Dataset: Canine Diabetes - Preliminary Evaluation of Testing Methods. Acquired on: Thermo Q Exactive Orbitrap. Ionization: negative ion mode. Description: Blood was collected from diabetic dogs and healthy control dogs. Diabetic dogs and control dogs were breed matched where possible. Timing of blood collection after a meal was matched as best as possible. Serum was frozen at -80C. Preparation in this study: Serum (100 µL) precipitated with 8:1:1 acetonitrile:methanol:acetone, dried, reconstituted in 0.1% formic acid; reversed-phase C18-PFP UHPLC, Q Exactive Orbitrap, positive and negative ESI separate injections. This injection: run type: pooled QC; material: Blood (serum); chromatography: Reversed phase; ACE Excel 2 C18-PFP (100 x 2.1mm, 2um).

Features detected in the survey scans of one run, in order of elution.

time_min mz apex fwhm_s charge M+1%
0.75 339.1101 3.1e5 2 - -
0.75 554.1587 2.5e5 1 - -
0.75 152.9957 2.4e5 2 - -
0.75 306.0998 2.4e5 1 - -
0.75 403.0821 1.8e5 1 - -
0.75 381.0851 1.8e5 2 - -
0.75 248.0455 1.7e5 2 - -
0.75 383.1000 5.6e5 2 - -
0.75 205.0522 4.4e5 2 - -
0.75 240.0331 3.5e5 2 - -
0.75 457.1006 3.5e5 1 - -
0.75 136.0074 3.3e5 2 - -
0.75 320.0477 1.8e5 1 - -
0.75 126.9872 1.5e5 2 - -
0.75 164.0284 1.4e5 1 - -
0.75 130.0509 1.3e5 1 - -
0.75 140.0024 1.2e5 2 - -
0.75 291.0161 1.1e5 1 - -
0.75 449.0298 1.1e5 1 - -
0.75 177.0020 7.7e5 2 - -
0.75 309.0994 6.4e5 2 - -
0.75 288.0527 5.2e5 2 - -
0.75 195.9923 4.6e5 2 - -
0.75 321.0440 4.2e5 1 - -
0.75 159.0241 3.2e5 2 - -
0.75 465.0869 2.8e5 1 - -
0.75 81.9777 1.9e5 4 - -
0.75 84.9507 1.8e5 2 - -
0.75 140.9863 1.7e5 3 - -
0.75 174.0408 1.3e5 2 - -
0.75 303.0335 1.2e5 1 - -
0.75 257.0112 1.0e5 1 - -
0.76 249.0420 4.6e5 2 - -
0.76 352.0938 4.4e5 3 - -
0.76 350.0306 3.6e5 3 - -
0.76 293.0318 2.5e5 2 - -
0.76 379.0676 2.2e5 2 - -
0.76 352.0275 2.2e5 2 - -
0.76 126.9223 1.9e5 3 - -
0.76 172.0058 1.3e5 2 - -
0.76 202.9988 1.2e5 1 - -
0.76 350.0772 1.2e5 1 - -
0.76 393.1018 1.1e5 1 - -
0.76 138.9707 5.6e5 2 - -
0.76 176.0051 3.5e5 2 - -
0.76 351.0738 3.4e5 2 - -
0.76 262.0733 3.2e5 2 - -
0.76 138.0230 2.0e5 2 - -
0.76 94.9804 1.9e5 3 - -
0.76 511.1284 1.9e5 1 - -
0.76 235.0266 1.6e5 2 - -
0.76 175.0174 1.3e5 2 - -
0.76 113.9880 1.3e5 1 - -
0.76 245.0282 1.2e5 1 - -
0.76 160.9898 1.1e5 1 - -
0.76 202.0020 1.1e5 1 - -
0.76 154.8985 6.6e5 5 - -
0.76 114.9843 5.0e5 2 - -
0.76 309.0636 4.9e5 2 - -
0.76 156.8954 4.9e5 5 - -
0.76 258.0559 3.2e5 6 - -
0.76 264.0771 3.0e5 1 - -
0.76 307.0471 2.2e5 2 - -
0.76 146.8668 1.9e5 4 - -
0.76 171.0065 1.9e5 3 - -
0.76 161.0264 1.7e5 1 - -
0.76 321.0633 1.6e5 2 - -
0.76 144.8696 1.6e5 4 - -
0.76 351.0543 1.3e5 1 - -
0.76 337.0946 1.2e5 1 - -
0.76 88.9650 9.7e4 2 - -
0.77 232.0145 7.2e5 2 - -
0.77 263.0212 4.0e5 2 - -
0.77 247.0261 3.6e5 2 - -
0.77 203.9837 3.2e5 2 - -
0.77 257.0533 3.0e5 3 - -
0.77 102.0557 2.3e5 5 - -
0.77 162.0090 2.2e5 1 - -
0.77 339.0739 1.5e5 2 - -
0.77 308.0674 1.5e5 2 - -
0.77 168.0276 1.5e5 2 - -
0.77 302.0063 1.6e5 2 - -
0.77 244.0263 1.6e5 1 - -
0.77 117.0362 1.5e5 1 - -
0.77 261.0416 1.4e5 1 - -
0.77 147.0430 1.3e5 2 - -
0.77 270.0549 1.2e5 2 - -
0.77 185.0221 7.5e5 3 - -
0.77 235.0628 6.1e5 2 - -
0.77 225.9864 4.2e5 2 - -
0.77 219.9785 2.1e5 3 - -
0.77 216.9538 2.1e5 2 - -
0.77 256.0128 2.1e5 2 - -
0.77 403.1484 2.0e5 2 - -
0.77 166.0346 1.9e5 2 - -
0.77 254.0142 1.9e5 2 - -
0.77 234.0661 1.8e5 1 - -
0.77 300.0086 1.7e5 2 - -
0.77 227.9835 1.4e5 3 - -
0.77 263.0574 1.3e5 2 - -
